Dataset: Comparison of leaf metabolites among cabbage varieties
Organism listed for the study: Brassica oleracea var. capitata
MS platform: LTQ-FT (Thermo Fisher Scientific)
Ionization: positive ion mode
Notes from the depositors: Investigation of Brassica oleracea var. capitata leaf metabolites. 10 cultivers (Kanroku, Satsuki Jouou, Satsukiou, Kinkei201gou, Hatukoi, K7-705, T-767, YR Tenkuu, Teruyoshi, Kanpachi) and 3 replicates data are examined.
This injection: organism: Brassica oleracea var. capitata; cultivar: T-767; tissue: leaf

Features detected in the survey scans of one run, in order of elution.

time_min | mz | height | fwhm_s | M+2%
49.96 | 1139.726 | 9.3e3 | 14 | -
49.96 | 430.359 | 7.9e3 | 16 | -
49.99 | 747.505 | 3.3e4 | 27 | -
49.99 | 764.515 | 2.5e4 | 27 | -
49.99 | 266.232 | 1.5e4 | 18 | -
49.99 | 1121.732 | 1.5e4 | 45 | -
49.99 | 628.169 | 9.2e3 | 44 | -
50.02 | 1184.667 | 2.0e4 | 16 | -
50.02 | 1121.639 | 1.2e4 | 58 | -
50.02 | 311.995 | 1.1e4 | 45 | -
50.02 | 704.209 | 9.2e3 | 16 | -
50.05 | 308.000 | 3.5e4 | 20 | -
50.05 | 1218.776 | 2.8e4 | 171 | -
50.05 | 1355.778 | 2.5e4 | 23 | -
50.05 | 764.492 | 2.3e4 | 23 | -
50.05 | 1015.500 | 1.4e4 | 23 | -
50.05 | 1101.766 | 1.2e4 | 45 | -
50.08 | 382.029 | 3.3e4 | 30 | -
50.08 | 470.357 | 1.4e4 | 20 | -
50.08 | 556.173 | 1.4e4 | 73 | -
50.08 | 728.332 | 8.5e3 | 48 | -
50.08 | 1294.367 | 7.5e3 | 13 | -
50.08 | 236.168 | 5.8e3 | 29 | -
50.12 | 727.348 | 2.2e4 | 38 | -
50.12 | 539.623 | 1.6e4 | 13 | -
50.12 | 608.268 | 1.5e4 | 36 | -
50.12 | 1118.764 | 9.9e3 | 36 | -
50.12 | 769.450 | 9.6e3 | 16 | -
50.12 | 1126.619 | 9.4e3 | 15 | -
50.15 | 765.519 | 1.6e4 | 23 | -
50.15 | 1142.662 | 1.5e4 | 42 | -
50.15 | 1200.765 | 1.2e4 | 15 | -
50.15 | 1357.783 | 1.1e4 | 22 | -
50.15 | 1140.730 | 6.1e3 | 15 | -
50.18 | 1102.615 | 1.4e4 | 20 | -
50.18 | 1183.664 | 1.3e4 | 30 | -
50.18 | 851.253 | 8.5e3 | 20 | -
50.18 | 379.044 | 8.1e3 | 13 | -
50.18 | 585.427 | 6.5e3 | 16 | -
50.21 | 380.037 | 2.7e4 | 18 | -
50.21 | 1160.734 | 1.2e4 | 49 | -
50.21 | 1139.698 | 7.3e3 | 16 | -
50.24 | 1124.796 | 8.0e3 | 13 | -
50.27 | 235.165 | 2.9e4 | 24 | -
50.27 | 630.191 | 1.8e4 | 48 | -
50.33 | 495.114 | 3.2e4 | 76 | -
50.33 | 1083.688 | 2.5e4 | 118 | -
50.33 | 376.017 | 8.6e3 | 16 | -
50.36 | 382.029 | 3.6e4 | 11 | -
50.36 | 376.022 | 2.0e4 | 31 | -
50.36 | 378.018 | 1.6e4 | 18 | -
50.36 | 378.048 | 1.1e4 | 58 | -
50.39 | 266.232 | 1.6e4 | 31 | -
50.39 | 1125.761 | 1.4e4 | 65 | -
50.39 | 223.574 | 8.0e3 | 13 | -
50.42 | 309.997 | 3.1e4 | 31 | -
50.42 | 794.506 | 1.9e4 | 9 | -
50.42 | 1123.791 | 1.4e4 | 24 | -
50.42 | 345.282 | 1.1e4 | 18 | -
50.42 | 376.051 | 1.1e4 | 56 | -
50.42 | 540.593 | 9.4e3 | 18 | -
50.42 | 1119.658 | 8.4e3 | 18 | -
50.42 | 1124.943 | 5.9e3 | 16 | -
50.45 | 1341.840 | 2.5e4 | 33 | -
50.45 | 378.019 | 1.6e4 | 20 | -
50.45 | 1101.633 | 1.4e4 | 24 | -
50.45 | 609.238 | 1.3e4 | 90 | -
50.45 | 818.915 | 1.3e4 | 57 | -
50.45 | 924.271 | 1.2e4 | 29 | -
50.45 | 1200.768 | 1.1e4 | 11 | -
50.48 | 754.545 | 3.5e4 | 27 | -
50.48 | 311.995 | 9.3e3 | 7 | -
50.51 | 999.291 | 1.2e4 | 7 | -
50.51 | 640.287 | 9.6e3 | 11 | -
50.51 | 733.507 | 7.4e3 | 13 | -
50.51 | 1065.609 | 6.5e3 | 11 | -
50.54 | 382.029 | 3.3e4 | 15 | -
50.54 | 732.593 | 2.4e4 | 27 | -
50.54 | 430.371 | 2.4e4 | 71 | -
50.54 | 1465.125 | 1.4e4 | 11 | -
50.57 | 1176.194 | 3.0e4 | 24 | -
50.57 | 1125.725 | 1.9e4 | 20 | -
50.57 | 376.022 | 1.5e4 | 16 | -
50.57 | 1119.765 | 8.4e3 | 27 | -
50.60 | 732.501 | 1.3e4 | 27 | -
50.63 | 1340.835 | 3.1e4 | 20 | -
50.63 | 1107.678 | 1.3e4 | 22 | -
50.63 | 1464.122 | 1.3e4 | 16 | -
50.63 | 382.036 | 6.5e3 | 30 | -
50.66 | 1176.695 | 3.3e4 | 26 | -
50.66 | 1140.573 | 1.3e4 | 38 | -
50.66 | 1126.616 | 8.3e3 | 20 | -
50.72 | 1044.654 | 1.3e4 | 11 | -
50.72 | 612.289 | 1.2e4 | 76 | -
50.72 | 1101.614 | 1.1e4 | 56 | -
50.75 | 1119.652 | 1.6e4 | 38 | -
50.75 | 537.149 | 1.4e4 | 24 | -
50.75 | 1177.695 | 1.1e4 | 20 | -
50.75 | 735.572 | 1.0e4 | 9 | -
50.78 | 736.491 | 3.0e4 | 49 | -
50.78 | 629.193 | 2.5e4 | 89 | -
50.78 | 235.165 | 1.7e4 | 7 | -
50.78 | 866.461 | 1.2e4 | 36 | -
50.78 | 755.548 | 1.0e4 | 29 | -
50.78 | 611.263 | 8.4e3 | 13 | -
50.81 | 382.029 | 3.3e4 | 19 | -
50.81 | 1122.645 | 8.3e3 | 16 | -
50.88 | 379.029 | 1.7e4 | 118 | -
50.88 | 638.499 | 9.7e3 | 11 | -
50.88 | 609.314 | 7.5e3 | 12 | -
50.90 | 818.914 | 1.7e4 | 16 | -
50.90 | 1368.383 | 1.3e4 | 16 | -
50.93 | 737.495 | 2.1e4 | 43 | -
50.93 | 726.478 | 1.2e4 | 27 | -
50.93 | 497.111 | 8.4e3 | 18 | -
50.96 | 309.997 | 3.0e4 | 23 | -
50.99 | 1101.633 | 1.3e4 | 61 | -
51.02 | 738.479 | 3.5e4 | 14 | -
51.02 | 607.265 | 3.5e4 | 154 | -
51.02 | 430.371 | 3.3e4 | 45 | -
51.02 | 658.510 | 1.6e4 | 16 | -
51.02 | 1123.508 | 7.9e3 | 34 | -
51.02 | 810.339 | 7.3e3 | 18 | -
51.05 | 1139.696 | 9.4e3 | 16 | -
51.08 | 721.453 | 1.3e4 | 9 | -
51.08 | 1123.795 | 1.2e4 | 14 | -
51.08 | 1220.347 | 1.1e4 | 14 | -
51.08 | 1201.766 | 1.1e4 | 11 | -
51.11 | 811.920 | 3.3e4 | 56 | -
51.11 | 377.032 | 2.0e4 | 74 | -
51.11 | 739.482 | 1.6e4 | 11 | -
51.11 | 930.618 | 8.6e3 | 10 | -
51.14 | 308.000 | 3.4e4 | 7 | -
51.14 | 269.813 | 1.3e4 | 36 | -
51.17 | 769.551 | 1.5e4 | 20 | -
51.17 | 1121.642 | 1.5e4 | 38 | -
51.17 | 729.369 | 1.3e4 | 54 | -
51.17 | 769.587 | 7.1e3 | 11 | -
51.20 | 589.483 | 3.2e4 | 40 | -
51.20 | 378.018 | 2.0e4 | 13 | -
51.20 | 235.165 | 1.9e4 | 32 | -
51.20 | 1186.182 | 1.7e4 | 32 | -
51.20 | 266.232 | 1.5e4 | 41 | -
51.20 | 1107.703 | 1.3e4 | 39 | -
51.20 | 1371.380 | 1.3e4 | 11 | -
51.23 | 1359.811 | 2.1e4 | 33 | -
51.23 | 768.524 | 2.1e4 | 31 | -
51.23 | 773.502 | 8.6e3 | 31 | -
51.23 | 235.187 | 6.6e3 | 9 | -
51.26 | 336.326 | 3.0e4 | 15 | -
51.26 | 810.436 | 1.7e4 | 47 | -
51.26 | 751.536 | 1.6e4 | 20 | -
51.26 | 1123.793 | 1.5e4 | 22 | -
51.26 | 768.583 | 9.5e3 | 18 | -
51.26 | 1254.540 | 9.4e3 | 7 | -
51.26 | 1118.762 | 9.4e3 | 38 | -
51.29 | 773.518 | 3.4e4 | 22 | -
51.29 | 768.547 | 2.3e4 | 40 | -
51.29 | 1084.692 | 2.0e4 | 13 | -
51.29 | 539.619 | 2.0e4 | 18 | -
51.29 | 534.283 | 1.9e4 | 9 | -
51.29 | 377.047 | 1.3e4 | 15 | -
51.32 | 309.997 | 3.3e4 | 34 | -
51.32 | 555.175 | 1.2e4 | 13 | -
51.32 | 727.396 | 9.3e3 | 40 | -
51.32 | 1126.622 | 8.4e3 | 11 | -
51.35 | 801.477 | 2.9e4 | 9 | -
51.35 | 641.271 | 2.0e4 | 31 | -
51.35 | 796.480 | 1.7e4 | 11 | -
51.35 | 658.510 | 1.6e4 | 18 | -
51.35 | 1000.288 | 1.6e4 | 82 | -
51.35 | 796.505 | 1.5e4 | 13 | -
51.35 | 657.265 | 1.4e4 | 18 | -
51.35 | 628.170 | 8.8e3 | 7 | -
51.38 | 1121.732 | 1.1e4 | 15 | -
51.41 | 1125.542 | 7.5e3 | 25 | -
51.41 | 381.027 | 7.1e3 | 9 | -
51.44 | 359.744 | 1.4e4 | 18 | -
51.44 | 1142.660 | 1.3e4 | 54 | -
51.44 | 1372.377 | 1.3e4 | 27 | -
51.47 | 1340.836 | 3.6e4 | 31 | -
51.47 | 570.458 | 2.4e4 | 34 | -
51.47 | 625.276 | 2.3e4 | 178 | -
51.47 | 1107.677 | 2.0e4 | 13 | -
51.47 | 1220.346 | 1.2e4 | 22 | -
51.47 | 1067.645 | 1.1e4 | 52 | -
51.47 | 1104.705 | 1.0e4 | 22 | -
51.47 | 733.597 | 8.7e3 | 32 | -
51.50 | 1125.612 | 2.9e4 | 287 | -
51.50 | 366.272 | 1.8e4 | 20 | -
51.50 | 1464.123 | 1.8e4 | 18 | -
51.50 | 1043.656 | 1.7e4 | 33 | -
51.50 | 269.808 | 1.4e4 | 27 | -
51.50 | 768.531 | 1.1e4 | 13 | -
51.53 | 727.348 | 2.3e4 | 35 | -
51.53 | 470.357 | 1.4e4 | 38 | -
51.56 | 376.022 | 3.1e4 | 16 | -
51.56 | 1176.195 | 2.3e4 | 33 | -
51.56 | 732.593 | 2.1e4 | 27 | -
51.56 | 609.238 | 1.9e4 | 49 | -
51.56 | 614.484 | 1.8e4 | 22 | -
51.56 | 235.186 | 1.3e4 | 49 | -
51.56 | 266.232 | 1.3e4 | 47 | -
51.56 | 792.443 | 1.2e4 | 23 | -
51.56 | 376.051 | 1.2e4 | 43 | -
51.59 | 1341.840 | 2.9e4 | 29 | -
51.59 | 612.289 | 1.1e4 | 14 | -
51.59 | 381.030 | 9.5e3 | 16 | -
51.59 | 1028.515 | 6.9e3 | 11 | -
51.62 | 754.545 | 3.6e4 | 31 | -
51.62 | 380.037 | 2.8e4 | 20 | -
51.62 | 311.994 | 1.6e4 | 32 | -
51.62 | 704.210 | 1.3e4 | 28 | -
51.62 | 628.171 | 8.2e3 | 16 | -
51.65 | 1176.696 | 3.3e4 | 34 | -
51.65 | 482.405 | 1.9e4 | 16 | -
51.65 | 1132.741 | 1.4e4 | 54 | -
51.65 | 1061.687 | 1.0e4 | 14 | -
51.65 | 769.552 | 8.4e3 | 16 | -
51.65 | 1107.703 | 7.9e3 | 13 | -
51.68 | 1016.498 | 2.2e4 | 118 | -
51.68 | 818.915 | 1.3e4 | 66 | -
51.68 | 1122.640 | 8.6e3 | 24 | -
51.71 | 667.607 | 1.5e4 | 57 | -
51.71 | 777.234 | 1.4e4 | 83 | -
51.71 | 866.461 | 1.3e4 | 23 | -
51.71 | 378.049 | 9.5e3 | 13 | -
51.74 | 850.252 | 2.1e4 | 115 | -
51.74 | 799.461 | 2.0e4 | 12 | -
51.74 | 1253.534 | 1.7e4 | 36 | -
51.74 | 541.282 | 1.5e4 | 18 | -
51.74 | 727.303 | 1.3e4 | 21 | -
51.74 | 716.230 | 7.6e3 | 9 | -
51.74 | 643.563 | 6.9e3 | 21 | -
51.77 | 1294.366 | 2.1e4 | 97 | -
51.77 | 924.272 | 1.3e4 | 34 | -
51.77 | 940.482 | 1.3e4 | 30 | -
51.77 | 571.461 | 1.2e4 | 16 | -
51.77 | 810.455 | 1.1e4 | 133 | -
51.80 | 382.038 | 5.8e3 | 16 | -
51.83 | 1222.346 | 1.6e4 | 43 | -
51.83 | 658.510 | 9.3e3 | 12 | -
51.83 | 1072.311 | 8.9e3 | 12 | -
51.83 | 741.195 | 8.7e3 | 20 | -
51.86 | 380.037 | 2.8e4 | 7 | -
51.86 | 359.750 | 1.5e4 | 47 | -
51.89 | 785.481 | 1.9e4 | 9 | -
51.89 | 1107.676 | 1.6e4 | 104 | -
51.89 | 1147.331 | 1.4e4 | 33 | -
51.89 | 1254.538 | 1.3e4 | 25 | -
51.89 | 269.814 | 1.3e4 | 20 | -
51.89 | 438.378 | 1.1e4 | 12 | -
51.92 | 644.592 | 2.6e4 | 54 | -
51.92 | 1296.365 | 2.5e4 | 114 | -
51.92 | 470.357 | 1.7e4 | 59 | -
51.92 | 311.995 | 1.3e4 | 35 | -
51.92 | 810.958 | 1.2e4 | 22 | -
51.92 | 1133.741 | 9.4e3 | 27 | -
51.95 | 526.432 | 2.1e4 | 28 | -
51.95 | 810.939 | 1.4e4 | 97 | -
51.95 | 1101.634 | 9.1e3 | 21 | -
51.95 | 1123.825 | 8.8e3 | 26 | -
51.98 | 1140.585 | 9.8e3 | 12 | -
52.00 | 1370.382 | 2.8e4 | 70 | -
52.00 | 1286.170 | 1.9e4 | 99 | 66
52.00 | 610.307 | 1.3e4 | 77 | -
52.00 | 1102.618 | 1.2e4 | 47 | -
52.00 | 1001.565 | 1.1e4 | 20 | -
52.03 | 392.287 | 2.7e4 | 12 | -
52.03 | 1107.704 | 1.4e4 | 20 | -
52.03 | 1382.403 | 9.1e3 | 21 | -
52.06 | 1121.733 | 1.2e4 | 27 | -
52.06 | 377.050 | 9.5e3 | 18 | -
52.09 | 309.997 | 3.6e4 | 16 | -
52.09 | 801.477 | 3.3e4 | 13 | -
52.09 | 269.809 | 1.3e4 | 28 | -
52.11 | 1127.693 | 2.0e4 | 38 | -
52.11 | 1368.383 | 1.8e4 | 68 | -
52.11 | 555.175 | 1.6e4 | 11 | -
52.11 | 539.619 | 1.4e4 | 18 | -
52.11 | 926.269 | 8.9e3 | 15 | -
52.11 | 1118.764 | 7.7e3 | 15 | -
52.11 | 1139.734 | 6.8e3 | 11 | -
52.11 | 999.502 | 6.2e3 | 13 | -
52.14 | 1035.428 | 2.2e4 | 55 | -
52.14 | 1148.329 | 9.4e3 | 13 | -
52.14 | 811.879 | 9.0e3 | 28 | -
52.14 | 438.379 | 7.6e3 | 8 | -
52.14 | 382.035 | 7.4e3 | 10 | -
52.17 | 1316.295 | 1.6e4 | 70 | -
52.17 | 391.274 | 1.5e4 | 23 | -
52.17 | 824.553 | 1.5e4 | 10 | -
52.17 | 653.572 | 1.2e4 | 11 | -
52.17 | 866.461 | 1.1e4 | 16 | -
52.22 | 1146.328 | 1.5e4 | 60 | -
52.22 | 1132.741 | 1.4e4 | 20 | -
52.22 | 1061.685 | 1.4e4 | 35 | -
52.22 | 796.546 | 5.8e3 | 11 | -
52.25 | 430.371 | 3.2e4 | 30 | -
52.25 | 376.021 | 1.9e4 | 11 | -
52.25 | 1297.365 | 1.9e4 | 92 | -
52.25 | 1123.793 | 1.9e4 | 20 | -
52.25 | 797.598 | 1.8e4 | 25 | -
52.25 | 727.302 | 5.2e3 | 16 | -
52.28 | 1295.367 | 2.3e4 | 71 | -
52.28 | 378.018 | 2.0e4 | 15 | -
52.28 | 615.498 | 1.2e4 | 13 | -
52.30 | 925.272 | 1.5e4 | 57 | -
52.30 | 1315.296 | 1.0e4 | 13 | -
52.30 | 1123.505 | 9.4e3 | 20 | -
52.30 | 956.576 | 8.8e3 | 13 | -
52.33 | 443.334 | 1.2e4 | 10 | -
52.36 | 961.586 | 3.0e4 | 20 | -
52.36 | 1072.309 | 1.5e4 | 10 | -
52.36 | 821.408 | 1.4e4 | 25 | -
52.36 | 469.400 | 1.3e4 | 17 | -
52.36 | 626.279 | 8.4e3 | 13 | -
52.39 | 796.594 | 3.4e4 | 27 | -
52.39 | 801.550 | 2.1e4 | 30 | -
52.39 | 266.232 | 1.7e4 | 27 | -
52.39 | 1220.347 | 1.3e4 | 45 | -
52.39 | 1390.314 | 9.4e3 | 14 | -
52.39 | 610.182 | 6.7e3 | 13 | -
52.41 | 1318.294 | 1.6e4 | 30 | -
52.41 | 1107.700 | 1.1e4 | 14 | -
52.41 | 1126.621 | 8.5e3 | 13 | -
52.44 | 380.027 | 2.5e4 | 24 | -
52.44 | 1495.745 | 2.2e4 | 154 | -
52.44 | 728.333 | 9.9e3 | 15 | -
52.47 | 236.180 | 1.8e4 | 83 | -
52.47 | 269.813 | 1.4e4 | 22 | -
52.47 | 852.248 | 9.8e3 | 25 | -
52.50 | 778.511 | 3.4e4 | 10 | -
52.50 | 235.165 | 2.2e4 | 32 | -
52.50 | 429.373 | 1.3e4 | 32 | -
52.50 | 778.230 | 1.2e4 | 15 | -
52.53 | 1221.346 | 1.6e4 | 40 | -
52.53 | 811.876 | 1.2e4 | 7 | -
52.56 | 1317.295 | 1.4e4 | 47 | -
52.56 | 1037.428 | 1.3e4 | 17 | -
52.56 | 1261.326 | 8.4e3 | 9 | -
52.59 | 309.999 | 2.4e4 | 15 | -
52.59 | 776.233 | 2.4e4 | 27 | -
52.59 | 1119.656 | 1.1e4 | 90 | -
52.59 | 1122.644 | 7.9e3 | 10 | -
52.59 | 307.994 | 5.6e3 | 10 | -
52.62 | 1106.671 | 2.5e4 | 178 | -
52.62 | 611.263 | 8.2e3 | 8 | -
52.64 | 376.022 | 1.4e4 | 20 | -
52.64 | 866.462 | 1.0e4 | 17 | -
52.67 | 235.165 | 2.2e4 | 10 | -
52.67 | 1125.761 | 1.5e4 | 47 | -
52.67 | 269.808 | 1.4e4 | 10 | -
52.67 | 1028.514 | 1.3e4 | 27 | -
52.67 | 1140.572 | 1.1e4 | 66 | -
52.67 | 1020.455 | 9.6e3 | 23 | -
52.70 | 1036.430 | 1.8e4 | 58 | -
52.70 | 609.239 | 9.9e3 | 10 | -
52.73 | 1309.383 | 1.6e4 | 39 | -
52.73 | 223.582 | 1.4e4 | 35 | -
52.73 | 1372.382 | 1.3e4 | 18 | -
52.73 | 729.369 | 1.1e4 | 52 | -
52.73 | 612.289 | 9.6e3 | 30 | -
52.73 | 794.615 | 6.9e3 | 32 | -
52.75 | 608.269 | 1.6e4 | 18 | -
52.75 | 377.046 | 1.3e4 | 30 | -
52.75 | 607.277 | 1.1e4 | 15 | -
52.78 | 610.273 | 2.1e4 | 25 | -
52.81 | 610.296 | 1.4e4 | 23 | -
52.81 | 1122.644 | 9.7e3 | 53 | -
52.84 | 998.289 | 2.2e4 | 133 | -
52.84 | 629.273 | 1.2e4 | 15 | -
52.86 | 1198.688 | 1.5e4 | 23 | -
52.86 | 1061.686 | 1.5e4 | 15 | -
52.86 | 799.492 | 1.4e4 | 28 | -
52.86 | 1311.377 | 1.1e4 | 44 | -
52.86 | 777.552 | 1.1e4 | 27 | -
52.86 | 1319.293 | 1.0e4 | 27 | -
52.86 | 607.313 | 8.0e3 | 20 | -
52.86 | 916.562 | 7.4e3 | 15 | -
52.89 | 794.536 | 2.4e4 | 32 | -
52.89 | 794.561 | 2.4e4 | 18 | -
52.89 | 616.501 | 2.3e4 | 29 | -
52.89 | 266.232 | 1.7e4 | 80 | -
52.89 | 799.518 | 1.6e4 | 17 | -
52.92 | 916.613 | 2.4e4 | 30 | -
52.92 | 1126.618 | 1.2e4 | 53 | -
52.95 | 1385.825 | 3.4e4 | 30 | 37
52.95 | 815.508 | 2.7e4 | 25 | -
52.95 | 376.022 | 2.0e4 | 22 | -
52.95 | 703.213 | 1.9e4 | 34 | -
52.95 | 235.185 | 1.2e4 | 8 | -
52.95 | 894.631 | 1.2e4 | 12 | -
52.97 | 391.284 | 1.6e4 | 13 | -
52.97 | 1382.398 | 1.3e4 | 10 | -
52.97 | 497.111 | 1.1e4 | 17 | -
53.00 | 430.371 | 2.8e4 | 42 | -
53.00 | 380.039 | 2.5e4 | 15 | -
53.00 | 1199.690 | 1.6e4 | 32 | -
53.00 | 1253.533 | 1.1e4 | 15 | -
